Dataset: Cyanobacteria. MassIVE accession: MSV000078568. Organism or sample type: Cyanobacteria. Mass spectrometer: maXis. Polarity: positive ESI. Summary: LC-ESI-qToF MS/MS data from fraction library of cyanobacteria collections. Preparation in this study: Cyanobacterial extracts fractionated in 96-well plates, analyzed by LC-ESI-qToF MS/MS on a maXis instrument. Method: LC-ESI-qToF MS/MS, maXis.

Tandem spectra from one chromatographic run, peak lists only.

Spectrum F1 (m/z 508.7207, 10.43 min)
186.8944 68
202.9896 58
251.0186 79
256.3074 82
266.2253 67
370.2024 64
422.2393 68
438.2391 71
446.1762 62
469.3710 81
476.2803 82
492.5527 100
506.5160 61
506.5647 75

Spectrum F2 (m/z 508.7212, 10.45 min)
133.0811 82
220.9451 100
270.3115 74
271.3229 92
306.8908 74
337.1366 69
341.0790 71
346.8021 75
373.1511 72
417.7405 88
430.2812 77
437.2470 86
442.8650 74
507.2043 80

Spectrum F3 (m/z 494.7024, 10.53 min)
158.9668 46
174.0791 40
184.8865 43
215.1782 48
226.9533 100
242.2781 44
270.3161 79
294.3218 53
362.9188 49
491.2903 43
491.4315 41
492.2257 48
492.5519 85
493.1709 53

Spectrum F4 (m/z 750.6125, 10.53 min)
226.9498 16
229.0783 6
247.2279 7
298.9186 6
388.8648 7
572.2458 7
653.2790 9
693.3567 10
695.3487 7
709.3788 100
710.3832 66
711.3827 77
712.3853 25
713.3906 8

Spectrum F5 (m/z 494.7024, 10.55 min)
158.9619 67
163.0678 30
226.9536 100
242.2903 32
255.2921 29
270.3146 29
276.0039 30
294.3198 33
312.3273 42
351.2299 33
362.9442 34
439.9607 34
491.2990 29
492.5530 76

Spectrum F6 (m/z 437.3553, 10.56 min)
120.9360 73
184.8916 52
185.8865 100
224.8697 49
232.9767 76
265.9557 63
273.0600 49
283.1465 49
307.8142 44
320.8654 44
369.1960 42
392.2778 50
434.2740 49
435.7224 63

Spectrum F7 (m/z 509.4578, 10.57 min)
167.0139 22
177.1132 19
182.1290 19
226.9471 20
242.2965 22
417.4555 19
417.7279 19
441.2892 24
463.3853 33
467.5174 28
506.3035 21
506.5460 20
507.3278 100
507.7903 33

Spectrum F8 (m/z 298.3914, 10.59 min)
108.0787 44
158.9722 49
163.0383 58
183.1077 42
184.8869 100
206.9712 57
229.0715 40
239.1570 62
281.1504 42

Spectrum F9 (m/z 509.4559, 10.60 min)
127.0358 24
136.1136 21
199.8676 18
226.9501 30
228.9440 18
258.2680 18
306.9062 39
440.9553 20
451.1538 18
467.3388 30
492.5519 27
507.3213 100
507.4972 20
507.7887 41

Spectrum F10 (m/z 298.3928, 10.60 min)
131.0706 34
169.0377 25
184.8930 100
219.9808 27
247.2009 32
252.8607 27
257.2458 31
258.2760 21
279.2473 26
285.1533 27

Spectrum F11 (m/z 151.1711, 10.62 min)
80.9002 11
107.0750 18
113.9692 18
120.0801 26
121.0865 9
122.0860 14
122.1024 11
132.0778 12
134.0926 51
135.1023 100
136.1081 28
148.1055 16
149.0252 13
149.1078 13

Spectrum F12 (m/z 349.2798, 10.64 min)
217.1077 26
218.1762 27
227.1539 26
281.9161 35
300.8949 29
309.2246 40
318.1648 71
333.2961 30
347.1184 34
347.1526 100

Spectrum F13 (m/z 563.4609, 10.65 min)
133.1062 40
158.9619 93
226.9497 100
294.9361 81
362.9218 75
430.9126 98
434.2502 49
435.2478 60
447.2151 55
535.2751 59
536.2830 40
561.2849 59
561.3220 48
561.3956 50

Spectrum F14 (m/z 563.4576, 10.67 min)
158.9660 45
226.9490 100
362.9229 64
405.2078 23
435.2533 51
447.2139 23
448.2117 22
461.2358 29
522.5601 20
535.2875 46
560.5728 20
561.3456 31
561.3897 20
561.6780 22

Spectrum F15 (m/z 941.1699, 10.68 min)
158.9669 10
226.9509 49
266.9774 10
270.3005 10
294.9467 10
430.9070 22
459.8815 10
463.2157 11
520.1310 11
522.5967 100
523.5970 30
524.5875 14
556.8785 11
688.8751 12

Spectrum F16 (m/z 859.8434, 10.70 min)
226.9506 19
252.8775 11
254.1193 10
262.8616 10
315.1609 14
362.9186 20
441.1448 11
441.2911 87
442.2982 58
443.3051 16
472.9013 10
522.5941 100
523.5930 28
524.6127 17

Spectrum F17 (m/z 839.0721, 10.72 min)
129.9892 8
158.9645 23
226.9512 100
270.2456 9
362.9337 9
430.9146 11
431.9500 9
502.4848 11
525.8246 13
566.8845 38
634.8721 32
702.8608 15
778.9867 9
836.5446 11

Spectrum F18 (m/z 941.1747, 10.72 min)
149.0036 7
158.9613 9
226.9516 9
226.9865 7
230.0937 7
362.9227 9
441.2918 12
522.5918 100
523.5974 30
524.5972 15
525.3804 6
566.9033 10
634.8658 9
807.7241 6

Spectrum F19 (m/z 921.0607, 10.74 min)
226.9507 46
265.9640 17
311.2878 13
315.1613 17
362.9252 11
389.8867 13
438.0527 12
438.5076 11
441.2963 100
442.2992 26
453.9947 11
463.1252 11
508.5798 20
859.5635 11

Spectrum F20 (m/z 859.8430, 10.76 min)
226.9524 5
441.2985 100
441.3756 3
442.3012 32
443.3045 8
444.3055 2
460.3195 2

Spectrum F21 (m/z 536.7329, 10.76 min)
122.0981 87
128.9509 34
155.0689 34
171.0712 42
226.9521 66
228.2397 46
245.7699 34
265.9619 39
284.2982 100
285.3011 36
297.3393 36
304.8101 41
462.5562 36
533.5898 61

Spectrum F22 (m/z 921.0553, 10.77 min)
158.9647 12
175.9564 10
226.9506 42
328.9145 10
375.9450 9
441.2979 100
442.2941 27
443.2979 11
498.8978 12
502.5029 15
508.5844 12
634.8649 9
805.2542 11
918.8215 10

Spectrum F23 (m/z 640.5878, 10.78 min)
105.0724 60
110.0347 63
129.9878 65
226.9548 85
232.9803 65
243.1102 67
257.0796 69
283.2605 79
291.2262 65
505.9309 64
553.2223 67
557.2496 100
598.5451 75
638.6713 65

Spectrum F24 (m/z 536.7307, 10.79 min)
128.9458 64
186.8860 65
211.0419 68
240.2634 71
254.1360 75
284.2952 100
285.2921 88
317.1873 91
318.8123 71
399.8087 64
430.9094 65
458.9325 84
492.5443 92
522.5457 65

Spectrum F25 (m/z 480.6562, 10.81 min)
146.0794 10
254.2875 13
256.2670 32
257.2632 13
284.2994 13
347.9851 8
366.9049 9
411.2108 9
411.7113 9
418.3507 8
441.2974 100
442.3026 29
442.4590 9
474.7907 8

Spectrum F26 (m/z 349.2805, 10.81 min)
138.0713 44
194.0884 53
216.9178 46
347.1451 100
347.2180 64
347.2488 53

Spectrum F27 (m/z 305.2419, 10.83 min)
121.0868 71
212.2428 47
245.0640 54
262.8879 71
269.8860 47
303.1111 63
303.1584 100

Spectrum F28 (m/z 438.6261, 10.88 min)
172.1466 73
185.0839 79
201.0856 73
232.9819 78
233.1126 83
246.1491 100
265.9615 75
315.1473 81
352.1170 73
419.3848 76
424.1534 92
434.9118 79
436.4931 84
436.6844 86

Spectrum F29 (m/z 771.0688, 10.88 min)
226.9501 100
294.9315 15
357.2732 11
362.9201 33
430.9181 30
441.2835 12
494.5667 12
498.9614 12
566.8954 13
568.9125 12
634.8765 34
699.0084 12
768.5330 16
769.4385 14

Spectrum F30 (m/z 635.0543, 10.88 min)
158.9631 31
162.9937 13
187.0516 11
217.0672 12
226.9493 100
247.2116 11
362.9258 26
430.9197 37
498.9041 24
569.3251 16
631.8898 19
632.9956 11
633.4081 23
633.4900 12

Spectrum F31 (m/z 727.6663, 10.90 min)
214.0443 45
226.9484 52
286.1745 38
305.1808 45
311.0306 45
389.8423 39
422.0918 41
605.9991 41
625.4260 40
657.3497 48
685.4467 62
686.4419 100
725.4088 52
725.6376 52

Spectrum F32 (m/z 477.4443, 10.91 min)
226.9721 61
256.2641 93
273.8793 56
321.8634 67
360.8789 57
382.4104 56
391.2303 61
413.2800 61
421.2869 67
431.1121 75
441.2679 63
441.3055 100
441.7654 71
475.3685 67

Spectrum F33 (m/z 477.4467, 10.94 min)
107.0163 40
158.1507 42
196.9876 38
256.2658 100
257.2647 39
284.2842 56
284.3326 41
419.2346 42
441.2936 71
459.2663 72
474.3966 57
475.2960 64
475.3548 43
475.7896 39

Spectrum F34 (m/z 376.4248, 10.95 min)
90.9745 55
254.2186 48
262.8723 56
264.8957 51
298.9907 77
305.1634 47
308.8845 48
311.2166 57
336.9838 52
366.6541 56
374.3348 100

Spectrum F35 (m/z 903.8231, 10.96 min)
158.9682 21
159.9727 14
226.9515 100
243.9321 15
352.9023 13
362.9328 21
363.9299 14
481.5548 20
482.5293 19
483.5194 24
498.9041 14
498.9581 14
565.2654 19
634.8907 19

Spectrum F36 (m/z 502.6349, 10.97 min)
158.9625 64
158.9925 33
184.8853 56
184.9054 40
226.9501 100
227.9550 63
320.8595 45
388.8577 50
433.1960 76
433.2401 51
437.2369 90
438.2369 53
500.4073 45
500.5295 42

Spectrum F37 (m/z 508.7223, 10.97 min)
145.1048 29
265.9747 25
270.3190 41
284.3411 28
370.9177 25
373.2474 28
415.8356 26
421.2125 28
441.2971 100
478.3613 29
493.4660 27
505.3645 27
506.5187 35
506.5659 36

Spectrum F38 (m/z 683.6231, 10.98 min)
197.1524 65
208.9455 67
226.9554 62
227.9590 92
252.8781 78
257.1420 64
267.1084 62
362.9218 100
429.2419 67
453.1789 76
537.2839 72
566.8884 71
619.6118 67
656.3857 72

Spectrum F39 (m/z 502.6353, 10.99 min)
184.8935 90
226.9449 100
227.9502 81
239.0922 57
320.1914 54
320.8665 57
363.9149 72
420.3058 61
430.2435 64
433.2532 57
437.2261 91
499.2944 59
500.3231 77
500.5051 98

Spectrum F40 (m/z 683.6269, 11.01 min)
150.1301 46
158.9621 100
214.1192 42
226.9472 51
243.9344 42
303.1498 47
345.0032 46
414.0677 43
440.1845 42
463.8161 42
552.3203 43
613.9824 43
679.9442 47
681.5846 48

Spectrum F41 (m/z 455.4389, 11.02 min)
181.1186 59
184.8906 100
185.8904 59
186.2257 55
249.9225 59
256.9478 55
258.2729 51
261.1268 50
299.1283 71
315.1450 51
378.7379 59
442.3300 51
452.2397 51
453.2912 54

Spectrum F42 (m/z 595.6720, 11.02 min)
165.0403 31
189.0821 53
226.9449 56
242.9201 34
317.2123 100
318.2099 90
456.8599 37
492.5522 33
525.2766 66
526.2662 46
531.1317 33
564.3575 32
593.3438 35
593.5035 38

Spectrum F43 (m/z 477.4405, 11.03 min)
102.0952 32
149.0210 32
185.1547 30
228.2346 31
241.2175 35
254.7264 34
256.2633 100
270.9841 34
293.1842 35
343.1589 34
394.8671 32
475.2555 30
475.7675 32
475.8022 36

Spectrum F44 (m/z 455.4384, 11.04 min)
184.8935 62
200.1989 61
218.9191 56
273.8767 59
293.7509 70
328.0776 63
329.2030 63
378.3559 68
380.0296 62
391.2156 59
413.3095 63
414.2039 58
449.9971 58
453.3286 100

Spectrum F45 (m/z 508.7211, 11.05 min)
219.0574 40
256.3006 57
265.9630 42
273.1462 47
283.1640 41
336.8059 46
350.3440 47
439.1568 44
441.3022 100
466.2991 38
505.8052 51
506.5272 62
506.5736 73
506.8170 46

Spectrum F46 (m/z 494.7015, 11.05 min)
226.9541 39
242.2866 14
243.1358 11
244.8473 16
320.0118 11
362.9312 18
385.6864 11
409.1364 11
424.2562 11
452.4658 12
455.3111 100
456.3108 36
457.3257 12
492.5565 15

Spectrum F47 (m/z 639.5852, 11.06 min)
123.1167 47
155.0639 43
158.9680 46
165.0159 44
165.0484 42
226.9510 74
232.9832 48
236.9909 45
243.9484 43
282.2808 53
283.2692 72
365.0606 41
545.4248 47
569.3264 100

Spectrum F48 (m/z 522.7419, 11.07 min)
158.9634 21
177.0642 21
184.8860 23
226.9488 30
227.9574 28
252.8860 26
270.3125 95
283.2817 25
288.8985 23
350.3441 65
455.3062 48
480.5126 100
481.5067 37
520.5803 48

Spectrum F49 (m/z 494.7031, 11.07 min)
158.9614 27
173.0758 17
226.9514 37
244.2752 17
261.1473 18
270.3260 31
289.2435 18
343.6510 16
362.9325 22
455.3158 100
456.3056 45
492.2882 21
492.3779 16
492.5388 22

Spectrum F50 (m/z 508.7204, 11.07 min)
197.9730 32
226.9612 33
227.1980 36
256.3019 56
270.3097 45
299.1332 36
303.1019 31
366.9073 35
441.3009 74
442.3182 44
469.3362 33
469.3727 39
506.2939 31
506.5343 100

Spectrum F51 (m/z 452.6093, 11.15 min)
158.9600 71
185.0814 71
216.9209 84
229.2286 96
254.2818 86
259.0857 69
298.1240 78
305.1978 82
315.1423 98
362.6946 84
385.1653 76
449.3065 86
450.2170 100
450.7342 80

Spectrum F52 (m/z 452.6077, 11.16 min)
103.0907 81
107.0060 44
109.0969 42
198.2239 45
219.0506 48
256.2601 88
260.2013 73
284.3023 58
298.3061 45
333.2754 43
365.1123 48
383.2503 47
450.3625 45
450.4986 100

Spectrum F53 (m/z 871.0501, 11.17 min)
166.0179 11
215.0815 11
226.9495 53
362.9279 24
438.5048 100
439.5063 39
441.2962 43
442.2942 14
455.3144 43
456.3203 27
457.3607 13
508.5678 13
511.1781 11
770.5510 11

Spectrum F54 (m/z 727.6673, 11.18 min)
252.8828 61
311.2701 49
312.2665 55
313.0755 47
320.8665 72
463.2683 54
507.2714 55
591.4944 64
592.8107 71
622.8646 49
657.3732 48
685.4322 100
686.4540 57
724.4129 48

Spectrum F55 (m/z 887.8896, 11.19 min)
226.9521 23
339.0499 11
354.8929 10
362.9420 10
438.5064 28
439.5027 15
455.3118 100
456.3128 24
472.9411 12
475.8533 11
522.5884 14
702.8680 14
884.5673 11
885.6985 19

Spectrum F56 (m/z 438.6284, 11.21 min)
167.0109 51
186.2211 91
212.1378 56
214.2488 100
265.0076 48
270.3116 63
271.3154 50
343.0502 55
394.3749 49
412.4732 56
419.3306 53
435.3403 49
436.2060 68
436.4803 73

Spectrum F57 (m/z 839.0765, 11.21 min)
158.9618 16
226.9522 100
268.9380 15
342.2179 12
362.9309 16
430.9151 42
498.9053 21
537.9204 20
566.8847 30
634.8746 29
702.8621 52
707.9194 11
770.8535 14
836.7267 15

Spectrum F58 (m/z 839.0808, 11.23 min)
158.9635 19
226.9520 100
227.9527 9
265.9584 10
311.2971 9
362.9186 19
430.9183 21
443.3149 10
566.8843 15
634.8783 19
702.8620 14
770.8466 16
771.4797 11
836.5470 18

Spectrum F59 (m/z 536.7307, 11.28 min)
108.0886 24
136.1369 21
140.9730 21
226.9478 33
265.9633 100
267.1069 21
268.9343 21
284.2936 100
285.2955 43
493.5472 40
533.2898 29
533.5683 41
534.5240 38
534.5727 39

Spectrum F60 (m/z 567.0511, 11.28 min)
158.9638 27
159.9665 17
226.9518 100
284.2939 18
294.9365 14
298.9232 12
333.2153 11
362.9261 75
362.9652 13
363.9304 15
430.9158 45
528.4213 12
564.6249 18
565.3715 18

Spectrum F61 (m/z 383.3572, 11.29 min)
133.0806 7
175.0527 7
203.0835 6
217.1012 7
245.1362 7
259.1481 9
273.1680 6
315.2115 30
316.2168 9
317.2131 14
342.2225 100
343.2251 32
344.2200 67
345.2263 13

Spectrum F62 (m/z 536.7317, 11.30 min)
133.0852 18
202.0875 19
226.9496 47
265.9616 100
266.9639 27
268.3082 17
284.2930 79
285.2965 23
401.9415 25
478.5426 27
489.9249 17
534.5489 22
534.5815 26
535.2294 20

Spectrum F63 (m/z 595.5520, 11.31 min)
158.9648 13
226.9492 13
252.8813 16
287.1426 13
294.9399 13
441.2182 15
442.2224 11
497.2792 100
498.2840 35
498.3305 14
525.2899 14
539.6079 11
553.3412 29
558.5557 13

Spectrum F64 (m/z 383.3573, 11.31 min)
163.0361 8
165.0314 14
176.0522 8
218.1080 8
259.1450 14
287.1325 9
296.3453 8
300.9666 8
315.2171 13
342.2209 100
343.2275 16
344.2228 50
345.2196 8
381.2107 14

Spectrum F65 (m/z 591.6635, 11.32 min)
173.0795 10
184.8862 10
252.8756 16
441.2172 15
456.8400 10
497.2812 100
498.2843 36
509.2695 8
525.2907 38
526.2972 14
537.3778 9
553.3438 19
554.3503 17
573.4047 9

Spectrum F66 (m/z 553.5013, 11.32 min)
122.0931 2
287.1490 2
362.9222 3
441.2122 8
442.2200 3
497.2808 100
498.2825 35
499.2900 8
508.5453 4
550.4891 2
550.6343 8
551.3567 23
551.6301 3
551.8258 3

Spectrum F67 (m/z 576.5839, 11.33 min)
226.9556 19
251.0463 28
254.2852 14
284.2970 17
307.1066 57
363.1717 48
364.1779 29
419.2386 27
475.2995 74
476.3076 23
520.3553 100
521.3645 33
536.5783 21
573.3439 23

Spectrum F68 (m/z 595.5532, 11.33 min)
158.9589 11
226.9495 18
252.8716 9
362.9240 15
441.2159 24
497.2809 100
498.2819 64
499.2920 10
525.2889 13
526.2905 13
553.3467 16
554.3497 9
560.8466 10
593.5205 10

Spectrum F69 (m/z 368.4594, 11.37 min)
220.9939 8
234.9922 7
235.1692 6
282.3155 100
283.3224 29
284.9682 8
308.3285 28
324.3274 6
326.2060 7
326.3410 85
327.1950 6
327.3442 15
352.3539 7
366.2840 6

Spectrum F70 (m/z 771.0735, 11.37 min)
122.0975 30
226.9516 100
265.9581 15
362.9252 27
363.9258 14
430.9114 27
498.9013 30
566.8934 12
605.8982 19
634.8822 40
635.8632 22
702.8626 27
768.5153 14
768.5504 13

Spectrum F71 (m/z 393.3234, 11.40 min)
125.9794 100
158.9617 81
161.0549 56
189.0814 50
226.9538 83
243.1314 49
256.9992 59
262.0024 49
321.3042 50
326.9424 64
349.2004 58
374.9140 51
391.1039 56
391.1957 86

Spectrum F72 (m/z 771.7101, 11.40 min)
122.0947 22
158.9630 27
226.9514 100
362.9234 28
398.8860 10
401.9317 15
430.9116 14
469.9266 18
498.9061 34
566.8792 33
567.8956 11
634.8737 20
635.8748 11
702.8655 13

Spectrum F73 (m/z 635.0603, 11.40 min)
158.9643 52
187.0364 10
226.9505 100
265.9614 17
294.9392 19
362.9250 53
430.9149 45
469.9201 12
498.9138 22
566.8783 10
569.3154 12
591.3585 12
632.5388 11
633.4501 11

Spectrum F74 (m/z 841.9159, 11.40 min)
158.9611 19
226.9524 100
265.9619 27
295.7348 19
362.9210 35
430.9128 32
498.9089 23
566.8877 23
567.8890 22
634.8726 27
673.8771 19
702.8605 32
770.8381 19
771.4824 26

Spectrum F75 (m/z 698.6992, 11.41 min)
119.0823 23
158.9633 27
221.9794 13
226.9520 100
229.0336 11
272.6987 10
362.9236 24
386.2918 13
430.9149 70
498.8938 26
499.7663 10
566.8925 14
653.4393 10
655.4521 16

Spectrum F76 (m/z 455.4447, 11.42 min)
156.1337 30
231.0795 33
329.1728 31
352.3228 31
368.9163 30
413.2631 64
437.4424 42
437.4841 30
452.4735 94
453.2118 46
453.2544 44
453.2908 37
453.4784 66
453.5215 100

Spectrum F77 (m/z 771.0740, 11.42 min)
122.0942 13
158.9647 24
226.9516 100
227.9520 12
362.9263 20
363.9270 10
430.9122 34
469.9233 11
494.5722 8
498.9026 36
566.8923 33
592.8008 10
634.8751 15
767.5356 9

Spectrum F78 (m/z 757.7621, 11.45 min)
108.0840 35
158.9635 48
226.9502 74
294.9516 33
304.1874 34
311.2551 34
498.8946 37
673.8767 33
753.6160 79
754.5657 47
754.6174 91
755.4509 100
755.5947 47
755.8106 49

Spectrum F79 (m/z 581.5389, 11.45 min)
242.2479 12
251.2014 13
254.2821 18
279.1498 13
311.9284 15
382.1176 12
389.8613 13
514.2092 12
536.5737 100
537.5784 53
538.5792 14
544.5622 18
578.5849 17
579.3491 29

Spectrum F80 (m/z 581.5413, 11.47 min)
158.9646 19
243.9597 12
265.9660 15
285.3105 10
310.3104 16
379.9066 12
430.9177 11
447.8975 16
483.2186 10
536.5777 100
537.5762 47
538.5887 22
541.4282 15
579.3531 43

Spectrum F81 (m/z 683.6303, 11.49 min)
122.1018 85
226.9563 100
251.1264 72
265.9565 72
337.2401 82
355.0179 83
357.8991 70
362.9267 79
440.2154 70
464.8768 68
481.8847 97
618.5378 73
680.5837 75
681.0095 69

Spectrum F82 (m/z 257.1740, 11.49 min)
86.0805 81
159.1318 100
211.1268 90
239.1463 88
240.1535 88
255.1879 77

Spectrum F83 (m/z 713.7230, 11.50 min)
145.0989 43
158.9638 55
173.1572 32
226.9533 91
279.1938 30
322.8725 31
362.9319 30
442.8535 32
482.5007 36
710.5975 39
710.7784 31
711.4323 100
711.5928 43
711.9589 36

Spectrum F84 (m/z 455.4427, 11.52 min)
141.1242 29
156.1369 27
173.0868 28
185.1046 27
258.2776 26
276.1638 31
289.1013 29
352.2869 28
412.3026 28
430.9311 29
452.5187 100
453.2100 32
453.3362 69
453.5230 62

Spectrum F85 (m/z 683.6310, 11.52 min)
122.0924 26
150.1256 25
178.1120 24
195.0587 25
226.9557 100
228.9711 27
281.2458 32
286.9132 26
362.9235 37
375.2004 25
613.3415 32
615.3362 25
664.4656 25
681.4171 28

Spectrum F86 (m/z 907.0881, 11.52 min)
158.9655 15
226.9515 100
228.9669 10
243.0609 11
362.9246 29
430.9133 33
494.5665 15
498.9016 26
566.8833 19
634.8844 38
635.4676 11
770.8497 29
903.5749 36
904.5688 21

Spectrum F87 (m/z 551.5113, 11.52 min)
226.9452 22
265.9698 18
271.0003 19
295.0758 18
308.8145 18
309.0943 17
331.1916 21
481.2640 67
482.2638 23
508.5427 100
509.5484 79
514.3015 18
548.3024 19
549.4882 39

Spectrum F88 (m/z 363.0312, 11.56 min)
90.9742 9
129.9861 9
158.9640 48
182.9693 7
226.9506 100
227.9498 7
268.3044 8
277.1098 10
291.1138 7
297.0953 7
305.1548 14
319.1863 7
361.0868 8
361.2590 9

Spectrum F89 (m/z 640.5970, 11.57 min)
173.0865 55
200.1177 55
228.9497 55
245.0966 60
255.2334 85
266.9731 55
283.2915 60
311.2932 71
472.2674 61
553.2900 55
569.3116 100
578.5020 63
620.6773 92
638.6126 75

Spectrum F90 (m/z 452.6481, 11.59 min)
124.9477 92
151.0962 67
182.9666 67
226.2512 100
228.2711 59
242.2918 66
254.2827 62
255.9800 60
259.1124 62
260.7805 60
369.1734 62
390.8253 59
437.4894 73
450.3624 75

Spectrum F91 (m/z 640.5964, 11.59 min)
108.0835 88
175.1343 72
215.1090 78
226.9477 86
310.3088 67
333.9524 85
349.9413 67
361.2040 65
375.2075 73
515.9219 67
608.5480 65
637.3866 100
637.5574 97
638.5464 68
